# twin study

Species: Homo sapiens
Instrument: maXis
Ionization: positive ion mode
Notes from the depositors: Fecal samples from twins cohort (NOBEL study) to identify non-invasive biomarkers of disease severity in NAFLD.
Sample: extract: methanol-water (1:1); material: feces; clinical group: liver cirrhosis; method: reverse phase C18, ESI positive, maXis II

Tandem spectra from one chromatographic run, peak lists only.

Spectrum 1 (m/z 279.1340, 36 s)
(91.052, 14) (116.069, 76)
(120.079, 14) (136.075, 100)
(148.068, 11) (178.086, 12)
(234.110, 20) (246.096, 11)
(262.105, 28) (279.138, 88)

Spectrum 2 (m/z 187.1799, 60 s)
(135.972, 11) (136.033, 10)
(137.037, 11) (142.032, 30)
(146.056, 8) (150.958, 9)
(159.971, 8) (162.018, 9)
(170.155, 9) (187.178, 100)

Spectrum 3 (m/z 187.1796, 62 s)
(85.061, 7) (90.945, 7)
(101.969, 12) (109.141, 7)
(141.957, 7) (146.060, 6)
(152.026, 8) (152.073, 11)
(170.156, 33) (187.182, 100)

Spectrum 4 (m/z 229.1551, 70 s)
(86.095, 52) (99.039, 3)
(100.075, 4) (116.068, 50)
(129.035, 4) (185.157, 7)
(186.035, 4) (211.071, 5)
(211.101, 8) (229.157, 100)

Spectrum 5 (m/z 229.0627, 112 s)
(84.958, 6) (113.024, 7)
(116.063, 6) (118.945, 6)
(158.025, 8) (212.033, 18)
(214.086, 6) (215.022, 6)
(221.030, 8) (229.066, 100)

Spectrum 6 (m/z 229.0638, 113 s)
(121.099, 7) (125.029, 7)
(128.952, 8) (158.032, 8)
(178.107, 8) (186.057, 8)
(210.096, 10) (212.038, 28)
(214.032, 14) (229.063, 100)

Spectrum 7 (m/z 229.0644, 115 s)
(87.051, 6) (106.061, 6)
(118.945, 6) (125.072, 14)
(136.951, 6) (186.058, 15)
(212.035, 21) (218.128, 7)
(220.055, 6) (229.066, 100)

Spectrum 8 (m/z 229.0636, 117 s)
(111.968, 7) (128.947, 7)
(147.122, 6) (155.002, 7)
(158.021, 14) (179.969, 9)
(181.921, 10) (195.033, 6)
(212.036, 27) (229.062, 100)

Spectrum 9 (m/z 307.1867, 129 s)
(86.097, 50) (162.086, 11)
(175.117, 12) (199.177, 20)
(201.120, 9) (254.162, 13)
(272.169, 100) (290.102, 10)
(301.189, 12) (307.189, 12)

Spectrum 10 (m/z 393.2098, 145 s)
(86.096, 11) (120.079, 16)
(123.046, 10) (130.060, 9)
(136.074, 8) (157.083, 8)
(321.678, 10) (342.140, 8)
(346.102, 8) (393.210, 100)

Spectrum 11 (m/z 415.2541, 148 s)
(86.091, 20) (89.057, 100)
(112.083, 21) (120.080, 33)
(132.084, 30) (133.063, 28)
(133.085, 100) (177.112, 50)
(413.215, 29) (415.253, 42)

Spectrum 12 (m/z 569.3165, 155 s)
(151.043, 7) (167.079, 8)
(237.089, 9) (243.080, 7)
(285.125, 7) (314.115, 8)
(392.187, 7) (397.192, 7)
(566.257, 7) (569.315, 100)

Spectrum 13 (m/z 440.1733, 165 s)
(86.095, 12) (161.058, 12)
(174.070, 10) (181.049, 41)
(205.051, 18) (219.064, 20)
(319.152, 64) (394.162, 15)
(438.256, 11) (440.171, 100)

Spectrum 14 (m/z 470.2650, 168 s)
(83.083, 13) (110.068, 21)
(126.086, 14) (211.121, 15)
(285.159, 17) (344.166, 26)
(345.175, 49) (346.180, 16)
(468.309, 27) (470.263, 100)

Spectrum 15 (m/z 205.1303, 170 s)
(115.057, 10) (159.122, 13)
(178.044, 10) (178.097, 11)
(178.122, 20) (179.116, 5)
(187.110, 10) (196.128, 12)
(197.136, 8) (205.133, 100)

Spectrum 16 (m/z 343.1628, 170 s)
(86.094, 24) (105.032, 20)
(116.070, 15) (129.069, 15)
(216.094, 19) (217.168, 16)
(279.110, 17) (297.181, 15)
(324.128, 22) (343.160, 100)

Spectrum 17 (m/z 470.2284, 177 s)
(138.051, 3) (180.103, 3)
(285.120, 4) (287.131, 3)
(317.151, 4) (345.144, 100)
(346.148, 19) (347.160, 5)
(468.302, 4) (470.224, 20)

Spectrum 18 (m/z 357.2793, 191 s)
(107.083, 9) (121.101, 9)
(135.117, 12) (135.134, 12)
(215.171, 10) (243.212, 12)
(261.181, 15) (339.268, 17)
(355.265, 11) (357.281, 100)

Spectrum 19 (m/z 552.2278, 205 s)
(99.039, 18) (165.067, 16)
(207.087, 50) (235.092, 32)
(395.224, 20) (413.239, 100)
(414.237, 20) (431.254, 43)
(511.202, 18) (529.215, 51)

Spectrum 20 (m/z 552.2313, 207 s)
(192.073, 25) (207.094, 38)
(395.227, 31) (413.237, 100)
(414.236, 23) (418.225, 21)
(431.248, 38) (511.215, 27)
(529.211, 99) (547.229, 47)

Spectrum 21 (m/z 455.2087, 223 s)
(178.074, 35) (179.085, 15)
(180.077, 22) (190.064, 16)
(205.077, 17) (207.091, 100)
(235.096, 22) (300.146, 42)
(328.153, 33) (430.207, 30)

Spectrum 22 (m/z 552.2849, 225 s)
(152.059, 14) (180.079, 20)
(207.091, 49) (235.099, 100)
(237.112, 14) (333.134, 15)
(352.178, 20) (362.221, 15)
(436.236, 21) (437.250, 14)

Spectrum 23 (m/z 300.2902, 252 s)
(81.067, 10) (121.099, 6)
(238.251, 7) (252.273, 7)
(262.258, 7) (280.264, 41)
(281.260, 34) (282.280, 100)
(283.280, 21) (300.292, 85)

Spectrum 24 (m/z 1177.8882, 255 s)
(247.169, 4) (261.186, 3)
(339.269, 6) (357.279, 100)
(358.283, 21) (359.286, 3)
(375.290, 7) (785.591, 27)
(786.600, 13) (787.605, 3)

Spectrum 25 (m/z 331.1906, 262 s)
(173.058, 17) (198.076, 9)
(215.109, 16) (243.139, 19)
(245.150, 11) (267.171, 21)
(285.184, 100) (286.187, 32)
(303.198, 19) (331.192, 71)

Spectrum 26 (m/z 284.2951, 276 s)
(85.100, 7) (97.099, 5)
(157.015, 4) (185.117, 4)
(243.006, 5) (253.081, 4)
(254.289, 13) (255.295, 10)
(266.292, 4) (284.296, 100)

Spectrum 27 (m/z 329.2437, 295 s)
(91.055, 11) (131.049, 10)
(149.134, 14) (254.107, 9)
(271.219, 16) (299.202, 14)
(309.185, 19) (310.309, 11)
(327.195, 19) (329.248, 100)

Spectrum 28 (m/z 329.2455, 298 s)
(91.053, 8) (109.098, 8)
(116.002, 10) (133.103, 8)
(135.115, 8) (224.075, 8)
(276.875, 9) (278.747, 9)
(310.308, 12) (329.250, 100)

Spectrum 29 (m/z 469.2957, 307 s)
(83.083, 10) (98.984, 55)
(120.081, 5) (155.008, 100)
(156.014, 11) (173.020, 12)
(229.045, 17) (231.049, 6)
(255.010, 7) (262.953, 7)

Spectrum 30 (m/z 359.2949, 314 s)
(135.116, 14) (149.132, 14)
(163.147, 10) (177.164, 8)
(195.138, 18) (249.185, 12)
(263.202, 9) (323.272, 11)
(341.284, 17) (359.296, 100)

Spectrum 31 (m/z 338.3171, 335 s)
(91.055, 6) (119.087, 5)
(203.084, 5) (255.171, 5)
(268.299, 70) (269.301, 38)
(317.196, 6) (336.236, 6)
(336.305, 19) (338.314, 100)

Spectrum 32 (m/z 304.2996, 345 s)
(80.048, 29) (81.051, 8)
(119.075, 10) (169.984, 5)
(193.193, 7) (200.130, 5)
(255.241, 8) (304.301, 100)

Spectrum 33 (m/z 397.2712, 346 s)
(121.100, 13) (135.119, 10)
(149.095, 10) (163.113, 12)
(196.140, 11) (247.062, 10)
(339.277, 9) (339.338, 9)
(357.279, 45) (397.271, 100)

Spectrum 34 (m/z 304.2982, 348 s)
(80.047, 100) (109.101, 18)
(201.862, 8) (204.885, 15)
(232.121, 20)

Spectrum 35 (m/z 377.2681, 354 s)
(103.054, 6) (149.108, 15)
(150.114, 6) (165.975, 6)
(248.143, 6) (292.069, 6)
(306.249, 6) (331.228, 7)
(333.313, 6) (377.269, 100)

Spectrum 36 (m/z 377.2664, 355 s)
(81.068, 11) (160.980, 7)
(165.138, 6) (197.009, 6)
(200.972, 8) (214.994, 6)
(273.142, 6) (275.104, 6)
(307.147, 8) (377.268, 100)

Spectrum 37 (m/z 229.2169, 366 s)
(75.038, 6) (83.076, 5)
(85.101, 5) (90.063, 4)
(101.054, 4) (103.076, 10)
(140.988, 5) (177.142, 5)
(209.186, 5) (229.217, 100)

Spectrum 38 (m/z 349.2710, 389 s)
(80.946, 8) (133.100, 6)
(139.070, 7) (195.116, 5)
(205.024, 8) (263.843, 7)
(278.909, 8) (307.232, 7)
(347.337, 10) (349.268, 100)

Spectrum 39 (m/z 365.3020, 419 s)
(82.030, 3) (113.060, 2)
(135.114, 2) (160.987, 2)
(190.168, 2) (235.131, 2)
(362.172, 4) (363.237, 2)
(363.285, 15) (365.302, 100)

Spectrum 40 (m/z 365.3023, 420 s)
(92.061, 9) (111.111, 22)
(138.059, 7) (155.086, 9)
(211.049, 5) (292.099, 9)
(296.331, 11) (345.171, 7)
(363.285, 66) (365.303, 100)

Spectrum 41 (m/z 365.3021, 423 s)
(167.084, 1) (208.990, 1)
(209.078, 1) (271.241, 2)
(306.105, 2) (332.123, 1)
(339.218, 2) (347.262, 1)
(363.287, 40) (365.302, 100)

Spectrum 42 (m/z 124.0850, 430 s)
(83.059, 18) (124.085, 100)

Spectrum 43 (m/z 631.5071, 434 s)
(131.053, 4) (133.103, 6)
(224.058, 4) (246.136, 4)
(386.380, 29) (387.378, 5)
(440.397, 4) (541.471, 19)
(542.467, 4) (631.506, 100)

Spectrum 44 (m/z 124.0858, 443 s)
(85.600, 6) (124.086, 100)

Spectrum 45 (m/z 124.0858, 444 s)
(95.047, 9) (124.087, 100)

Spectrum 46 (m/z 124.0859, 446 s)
(123.089, 11) (124.032, 14)
(124.085, 100)

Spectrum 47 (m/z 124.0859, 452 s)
(97.074, 5) (124.085, 100)

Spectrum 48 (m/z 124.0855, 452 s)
(84.041, 8) (124.086, 100)

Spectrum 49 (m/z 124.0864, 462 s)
(123.090, 4) (123.675, 8)
(124.036, 18) (124.084, 100)

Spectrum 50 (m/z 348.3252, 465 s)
(86.091, 10) (95.061, 9)
(95.088, 12) (112.077, 15)
(138.077, 14) (148.033, 9)
(166.100, 11) (306.261, 13)
(324.108, 9) (348.329, 100)

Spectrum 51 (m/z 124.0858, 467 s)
(88.951, 7) (124.087, 100)

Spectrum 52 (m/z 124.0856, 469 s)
(107.063, 11) (124.087, 100)

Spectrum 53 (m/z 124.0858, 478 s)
(83.059, 3) (124.086, 100)

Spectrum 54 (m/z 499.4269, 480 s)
(109.099, 7) (137.069, 6)
(155.081, 6) (171.011, 6)
(205.131, 6) (329.269, 6)
(439.411, 8) (481.416, 17)
(482.406, 6) (499.425, 100)

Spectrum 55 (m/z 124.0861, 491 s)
(83.058, 5) (124.084, 100)

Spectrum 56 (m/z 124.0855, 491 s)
(83.058, 7) (84.055, 11)
(124.086, 100)

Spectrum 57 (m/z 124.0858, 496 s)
(84.053, 6) (97.040, 5)
(124.085, 100)

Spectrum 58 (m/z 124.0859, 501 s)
(83.056, 6) (124.086, 100)

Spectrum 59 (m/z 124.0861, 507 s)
(83.060, 11) (124.087, 100)

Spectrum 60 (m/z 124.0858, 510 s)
(83.059, 10) (124.086, 100)

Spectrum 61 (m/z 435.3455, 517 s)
(109.061, 11) (112.012, 6)
(138.062, 12) (173.999, 14)
(195.091, 7) (262.249, 8)
(294.192, 7) (334.287, 13)
(397.061, 7) (435.347, 100)

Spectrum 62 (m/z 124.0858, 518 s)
(82.063, 4) (83.059, 2)
(124.084, 100)

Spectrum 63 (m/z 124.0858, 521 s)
(83.058, 8) (124.086, 100)

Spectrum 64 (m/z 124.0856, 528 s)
(83.059, 16) (98.058, 5)
(124.086, 100)

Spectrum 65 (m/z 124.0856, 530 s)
(83.058, 4) (124.084, 100)

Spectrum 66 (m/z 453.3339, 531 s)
(122.097, 6) (182.096, 6)
(187.036, 100) (206.048, 7)
(237.138, 8) (238.233, 6)
(267.129, 6) (361.209, 9)
(451.218, 5) (453.328, 71)

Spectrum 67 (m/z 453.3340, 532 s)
(137.058, 5) (162.982, 4)
(187.039, 100) (188.038, 4)
(205.050, 7) (254.194, 5)
(263.180, 4) (283.257, 6)
(322.041, 7) (453.331, 79)

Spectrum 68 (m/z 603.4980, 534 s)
(197.097, 8) (288.158, 8)
(322.244, 10) (323.257, 8)
(461.299, 9) (584.552, 7)
(601.340, 9) (601.485, 30)
(601.533, 12) (603.503, 100)

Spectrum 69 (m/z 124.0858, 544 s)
(83.057, 5) (108.066, 5)
(124.085, 100)

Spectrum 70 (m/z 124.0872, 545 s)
(83.061, 7) (124.086, 100)

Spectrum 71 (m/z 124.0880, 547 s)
(83.061, 2) (84.044, 4)
(84.064, 1) (124.087, 100)

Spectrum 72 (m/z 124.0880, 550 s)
(108.062, 4) (124.088, 100)

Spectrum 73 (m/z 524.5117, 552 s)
(242.251, 4) (252.271, 14)
(264.274, 100) (265.276, 19)
(282.282, 18) (476.487, 5)
(488.500, 4) (489.498, 6)
(506.503, 35) (507.513, 5)

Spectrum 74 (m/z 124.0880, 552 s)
(83.062, 4) (84.040, 4)
(107.062, 10) (124.088, 100)

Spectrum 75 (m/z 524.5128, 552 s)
(82.065, 4) (247.249, 6)
(252.273, 9) (264.274, 100)
(265.276, 17) (282.285, 16)
(488.492, 7) (506.504, 41)
(507.503, 16) (508.524, 4)

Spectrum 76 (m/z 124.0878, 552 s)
(83.059, 12) (97.079, 5)
(124.087, 100)

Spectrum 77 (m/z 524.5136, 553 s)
(82.067, 7) (121.103, 4)
(211.220, 6) (252.275, 10)
(264.272, 100) (265.275, 16)
(266.290, 5) (282.284, 10)
(488.487, 5) (506.502, 23)

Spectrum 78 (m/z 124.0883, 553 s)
(83.062, 3) (84.056, 4)
(124.088, 100)

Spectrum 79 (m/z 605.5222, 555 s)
(323.261, 4) (324.267, 1)
(603.439, 1) (603.507, 11)
(605.522, 100)

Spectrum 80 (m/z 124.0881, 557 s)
(83.061, 12) (84.056, 4)
(124.087, 100)

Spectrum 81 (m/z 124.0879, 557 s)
(83.063, 19) (84.045, 11)
(84.061, 4) (107.064, 4)
(122.084, 3) (124.089, 100)

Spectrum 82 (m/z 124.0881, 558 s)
(84.045, 3) (107.058, 3)
(124.088, 100)

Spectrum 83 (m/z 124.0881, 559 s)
(82.065, 2) (83.059, 4)
(84.044, 3) (124.087, 100)

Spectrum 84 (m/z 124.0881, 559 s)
(106.073, 1) (107.059, 2)
(116.973, 2) (122.087, 2)
(124.088, 100)

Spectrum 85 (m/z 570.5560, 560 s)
(266.288, 18) (268.265, 7)
(284.300, 28) (285.304, 8)
(302.306, 7) (534.538, 18)
(535.533, 7) (552.544, 100)
(553.547, 50) (570.555, 70)

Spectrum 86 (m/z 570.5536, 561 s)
(266.289, 11) (268.269, 7)
(284.299, 27) (285.303, 8)
(302.311, 7) (534.539, 21)
(535.535, 8) (552.545, 100)
(553.547, 42) (570.556, 54)

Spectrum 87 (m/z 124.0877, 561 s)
(83.060, 7) (97.044, 4)
(124.088, 100)

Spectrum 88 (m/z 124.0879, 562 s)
(83.062, 13) (124.088, 100)

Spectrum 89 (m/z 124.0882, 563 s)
(83.061, 2) (95.084, 2)
(97.076, 2) (107.054, 1)
(124.087, 100)

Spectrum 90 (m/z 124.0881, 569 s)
(83.059, 9) (124.087, 100)

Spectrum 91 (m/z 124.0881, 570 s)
(84.056, 6) (124.087, 100)

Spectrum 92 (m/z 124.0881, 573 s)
(83.062, 4) (84.066, 5)
(107.062, 5) (124.088, 100)

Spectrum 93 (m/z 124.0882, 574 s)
(83.065, 5) (107.061, 4)
(124.087, 100)

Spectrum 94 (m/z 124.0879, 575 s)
(83.062, 11) (85.062, 7)
(124.088, 100)

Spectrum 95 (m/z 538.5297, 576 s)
(82.065, 4) (83.085, 3)
(252.270, 7) (256.271, 4)
(264.272, 100) (265.276, 15)
(282.282, 11) (502.503, 6)
(520.518, 22) (521.517, 4)

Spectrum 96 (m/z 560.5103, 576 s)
(102.129, 3) (124.075, 4)
(221.119, 4) (265.278, 4)
(271.158, 5) (282.280, 4)
(284.304, 5) (317.215, 4)
(557.420, 3) (560.509, 100)

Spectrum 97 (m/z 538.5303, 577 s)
(236.242, 8) (252.276, 15)
(256.268, 10) (264.273, 100)
(265.273, 31) (282.281, 33)
(283.289, 7) (502.505, 14)
(520.523, 23) (521.527, 13)

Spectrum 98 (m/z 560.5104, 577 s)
(109.101, 3) (121.068, 3)
(207.191, 2) (264.270, 16)
(282.288, 4) (367.186, 4)
(374.119, 3) (436.104, 2)
(543.471, 4) (560.513, 100)

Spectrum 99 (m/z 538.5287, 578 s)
(236.244, 8) (252.259, 4)
(264.275, 100) (265.276, 10)
(282.293, 6) (402.994, 5)
(490.508, 7) (502.504, 14)
(520.521, 20) (521.521, 10)

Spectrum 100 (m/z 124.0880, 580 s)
(83.062, 11) (107.064, 2)
(109.063, 3) (124.088, 100)
